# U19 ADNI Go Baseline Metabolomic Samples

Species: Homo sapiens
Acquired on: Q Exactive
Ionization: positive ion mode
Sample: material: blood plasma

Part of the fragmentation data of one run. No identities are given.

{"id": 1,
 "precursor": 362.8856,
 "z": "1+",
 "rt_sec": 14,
 "msms": [[80.948, 88], [82.945, 17], [90.977, 11], [96.922, 10], [98.919, 7], [112.896, 15], [114.893, 3], [120.003, 11], [158.964, 6], [173.030, 3], [177.024, 3], [191.040, 100], [191.076, 18], [226.951, 3], [248.807, 4], [248.998, 2], [266.817, 2], [306.765, 6]]}

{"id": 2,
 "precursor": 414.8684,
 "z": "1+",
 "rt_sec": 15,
 "msms": [[62.982, 4], [80.948, 11], [82.945, 4], [132.003, 2], [199.990, 27], [255.032, 9], [269.048, 5], [323.020, 7], [337.035, 5], [359.043, 9], [381.025, 100]]}

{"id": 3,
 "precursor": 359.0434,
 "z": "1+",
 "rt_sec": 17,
 "msms": [[62.982, 8], [132.003, 10], [134.019, 4], [138.052, 5], [146.019, 4], [160.034, 2], [189.061, 2], [199.990, 15], [204.024, 12], [226.006, 3], [243.033, 2], [255.032, 8], [257.048, 10], [269.048, 52], [270.052, 5], [271.065, 2], [283.027, 2], [287.059, 16], [301.038, 12], [313.039, 1], [315.054, 4], [359.043, 100]]}

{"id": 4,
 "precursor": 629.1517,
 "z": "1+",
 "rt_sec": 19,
 "msms": [[160.060, 2], [175.045, 2], [204.024, 5], [279.056, 3], [315.080, 17], [337.061, 100], [338.065, 11]]}

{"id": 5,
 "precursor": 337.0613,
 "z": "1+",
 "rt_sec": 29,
 "msms": [[72.081, 3], [80.948, 3], [132.003, 15], [138.052, 5], [146.019, 8], [160.034, 4], [175.045, 8], [178.008, 4], [197.076, 8], [203.077, 11], [204.024, 29], [210.051, 3], [215.087, 5], [217.055, 6], [221.087, 5], [233.050, 5], [235.067, 3], [247.067, 5], [261.046, 5], [267.045, 7], [279.057, 14], [337.062, 100]]}

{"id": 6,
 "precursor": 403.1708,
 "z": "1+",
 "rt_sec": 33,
 "msms": [[51.058, 6], [52.898, 5], [89.015, 9], [102.119, 8], [108.045, 10], [112.100, 8], [144.009, 7], [149.126, 7], [182.081, 100], [183.084, 17], [234.246, 7], [264.988, 15], [281.081, 8], [285.712, 12], [296.994, 7], [301.835, 7], [302.019, 10], [324.001, 11], [390.346, 9]]}

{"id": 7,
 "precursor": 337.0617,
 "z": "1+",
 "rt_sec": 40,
 "msms": [[90.093, 3], [91.087, 3], [109.963, 4], [119.943, 4], [132.003, 13], [146.019, 6], [173.183, 3], [175.045, 5], [183.078, 4], [193.877, 4], [197.076, 10], [198.076, 4], [203.076, 11], [204.024, 23], [215.087, 9], [217.056, 5], [221.087, 5], [252.925, 4], [267.045, 9], [279.056, 19], [337.061, 100]]}

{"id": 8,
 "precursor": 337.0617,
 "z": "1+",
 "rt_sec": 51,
 "msms": [[125.851, 5], [132.003, 16], [138.052, 8], [146.018, 8], [203.076, 10], [204.024, 21], [205.027, 6], [206.995, 5], [215.087, 12], [233.050, 8], [247.066, 8], [267.045, 12], [279.055, 9], [296.223, 6], [311.034, 6], [337.062, 100]]}

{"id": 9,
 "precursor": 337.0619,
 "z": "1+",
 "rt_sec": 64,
 "msms": [[62.983, 5], [71.025, 5], [127.897, 5], [132.003, 11], [164.029, 7], [165.968, 7], [175.045, 8], [203.077, 7], [204.024, 22], [247.067, 7], [267.046, 6], [279.056, 12], [314.317, 7], [337.062, 100]]}

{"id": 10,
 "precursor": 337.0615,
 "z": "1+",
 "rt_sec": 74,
 "msms": [[63.072, 6], [66.947, 6], [101.945, 5], [122.058, 6], [132.003, 15], [138.819, 7], [151.046, 6], [151.959, 6], [194.148, 7], [197.076, 7], [203.076, 21], [204.024, 33], [209.799, 6], [215.087, 9], [239.108, 6], [267.047, 8], [279.056, 8], [295.211, 7], [301.840, 7], [314.775, 7], [337.062, 100]]}

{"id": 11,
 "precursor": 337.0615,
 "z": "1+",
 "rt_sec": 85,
 "msms": [[78.893, 6], [92.904, 6], [126.161, 6], [127.076, 24], [132.003, 13], [142.900, 7], [175.045, 10], [197.076, 11], [203.077, 15], [204.024, 25], [215.087, 10], [274.854, 7], [279.057, 9], [318.195, 7], [337.061, 100]]}

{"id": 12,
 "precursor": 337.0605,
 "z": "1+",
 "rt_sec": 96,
 "msms": [[57.997, 6], [70.063, 8], [76.929, 6], [80.966, 7], [128.016, 7], [132.003, 13], [132.969, 7], [156.171, 9], [180.813, 8], [187.954, 9], [203.077, 15], [204.024, 26], [279.056, 13], [327.307, 7], [337.062, 100]]}

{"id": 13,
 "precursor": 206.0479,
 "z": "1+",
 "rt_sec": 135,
 "msms": [[57.033, 5], [71.073, 6], [76.882, 6], [80.948, 10], [84.960, 100], [97.006, 9], [102.970, 18], [111.912, 9], [116.053, 15], [125.986, 25], [129.173, 8], [143.997, 45], [184.969, 15], [195.211, 8], [196.245, 9], [200.836, 7]]}

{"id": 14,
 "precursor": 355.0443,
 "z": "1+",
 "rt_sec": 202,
 "msms": [[80.948, 18], [82.945, 8], [90.977, 46], [154.105, 7], [157.066, 6], [168.919, 21], [220.934, 9], [241.050, 7], [258.895, 7], [267.759, 5], [308.899, 31], [309.901, 7], [340.112, 7], [355.044, 100]]}

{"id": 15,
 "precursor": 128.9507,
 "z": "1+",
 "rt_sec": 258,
 "msms": [[74.024, 3], [77.999, 5], [82.066, 2], [84.045, 4], [84.081, 7], [86.007, 8], [87.004, 100], [96.010, 15], [97.008, 3], [111.969, 6], [113.964, 83]]}

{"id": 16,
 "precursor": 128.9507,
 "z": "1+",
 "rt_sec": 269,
 "msms": [[77.999, 7], [82.066, 3], [84.045, 3], [84.081, 5], [86.007, 5], [87.004, 100], [96.010, 14], [111.968, 6], [113.964, 71]]}

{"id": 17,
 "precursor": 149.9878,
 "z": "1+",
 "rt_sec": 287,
 "msms": [[67.935, 8], [68.983, 4], [82.014, 12], [85.946, 2], [86.993, 14], [87.004, 12], [96.010, 3], [100.025, 48], [105.004, 19], [110.009, 17], [113.964, 9], [118.035, 7], [123.041, 2], [126.972, 18], [128.019, 100], [128.951, 2], [129.020, 3], [140.951, 5], [144.982, 6], [146.030, 6]]}

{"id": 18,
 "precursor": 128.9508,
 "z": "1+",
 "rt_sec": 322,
 "msms": [[77.999, 8], [84.081, 2], [86.007, 6], [87.004, 100], [96.010, 12], [111.969, 6], [113.964, 74]]}

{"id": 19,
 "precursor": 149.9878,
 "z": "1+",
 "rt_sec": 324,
 "msms": [[67.935, 23], [68.983, 5], [77.999, 4], [82.014, 12], [86.993, 12], [87.005, 25], [89.060, 5], [100.025, 54], [105.004, 20], [108.904, 4], [110.009, 15], [113.964, 26], [118.035, 9], [123.040, 3], [126.972, 34], [128.019, 100], [129.020, 5], [131.974, 6], [140.951, 14], [144.982, 10], [146.029, 13], [146.974, 3]]}

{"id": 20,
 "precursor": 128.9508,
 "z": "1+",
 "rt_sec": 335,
 "msms": [[77.999, 7], [86.007, 7], [87.004, 100], [96.010, 11], [111.969, 6], [113.964, 73]]}

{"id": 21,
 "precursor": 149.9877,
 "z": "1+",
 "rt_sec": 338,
 "msms": [[51.941, 6], [67.936, 31], [77.999, 4], [82.014, 9], [86.007, 5], [86.993, 10], [87.004, 70], [100.025, 56], [105.004, 22], [108.904, 6], [110.009, 21], [113.964, 36], [118.035, 6], [126.972, 51], [128.019, 100], [128.951, 5], [128.964, 5], [131.974, 10], [140.951, 18], [144.982, 11], [146.030, 10], [146.974, 5]]}

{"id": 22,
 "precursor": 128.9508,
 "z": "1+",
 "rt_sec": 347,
 "msms": [[77.999, 9], [86.007, 6], [87.004, 100], [96.010, 11], [111.969, 5], [113.964, 76]]}

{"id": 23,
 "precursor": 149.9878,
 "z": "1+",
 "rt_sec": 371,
 "msms": [[67.935, 21], [77.999, 10], [82.014, 7], [86.007, 6], [87.004, 100], [96.010, 10], [99.014, 12], [100.025, 22], [105.003, 7], [108.904, 9], [110.009, 8], [110.020, 6], [113.964, 67], [118.943, 4], [126.972, 37], [127.972, 6], [128.019, 49], [131.974, 17], [140.951, 12], [144.982, 10], [146.030, 4], [146.974, 7]]}

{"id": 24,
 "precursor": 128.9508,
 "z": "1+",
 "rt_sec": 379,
 "msms": [[77.999, 10], [86.007, 6], [87.004, 100], [96.010, 10], [111.968, 6], [113.964, 77]]}

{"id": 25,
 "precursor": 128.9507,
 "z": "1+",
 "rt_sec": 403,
 "msms": [[77.999, 8], [86.007, 5], [87.004, 100], [96.010, 10], [111.968, 5], [113.964, 75]]}

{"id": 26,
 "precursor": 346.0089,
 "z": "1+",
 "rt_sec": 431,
 "msms": [[64.978, 4], [70.066, 13], [72.938, 4], [90.977, 100], [112.100, 74], [113.103, 6], [114.935, 5], [115.979, 5], [116.951, 7], [130.967, 6], [143.974, 4], [162.008, 4], [172.029, 15], [174.009, 8], [186.045, 6], [212.024, 6], [217.027, 13], [229.998, 4], [236.907, 6], [243.006, 7], [258.030, 8], [302.019, 33]]}

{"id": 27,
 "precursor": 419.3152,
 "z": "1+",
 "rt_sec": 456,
 "msms": [[57.071, 48], [58.074, 3], [71.086, 100], [72.090, 5], [85.102, 50], [86.105, 4], [149.023, 87], [150.027, 7], [167.034, 4]]}

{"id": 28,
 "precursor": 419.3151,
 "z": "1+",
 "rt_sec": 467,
 "msms": [[57.071, 21], [71.086, 50], [72.089, 2], [85.102, 27], [86.105, 3], [149.023, 100], [150.027, 10]]}

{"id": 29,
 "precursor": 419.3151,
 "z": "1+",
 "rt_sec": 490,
 "msms": [[50.078, 4], [57.071, 49], [71.086, 74], [85.102, 38], [85.944, 5], [97.065, 4], [149.023, 100], [150.027, 8], [191.843, 5], [321.160, 9], [357.809, 5]]}

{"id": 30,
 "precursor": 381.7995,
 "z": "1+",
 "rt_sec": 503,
 "msms": [[90.977, 100], [112.100, 24], [138.044, 6], [156.974, 6], [173.117, 7], [184.977, 9], [188.186, 7], [218.868, 10], [226.893, 7], [294.194, 7], [302.019, 23], [308.900, 19], [336.894, 21], [346.009, 10], [352.910, 7]]}

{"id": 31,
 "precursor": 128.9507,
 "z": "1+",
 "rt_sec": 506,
 "msms": [[77.999, 11], [86.007, 7], [87.004, 100], [96.010, 8], [111.969, 6], [113.964, 80]]}

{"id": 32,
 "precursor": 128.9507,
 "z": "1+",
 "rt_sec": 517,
 "msms": [[77.999, 8], [86.007, 6], [87.004, 100], [96.010, 10], [111.969, 5], [113.964, 71]]}

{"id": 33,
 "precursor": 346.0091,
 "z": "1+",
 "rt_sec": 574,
 "msms": [[70.066, 18], [90.977, 6], [97.076, 5], [112.100, 100], [113.103, 7], [116.951, 7], [130.966, 5], [157.006, 5], [158.013, 7], [162.009, 9], [172.029, 14], [174.009, 5], [186.045, 5], [217.027, 12], [229.998, 8], [230.035, 8], [243.006, 8], [258.030, 10], [261.017, 5], [302.019, 29], [303.021, 5], [346.010, 5]]}
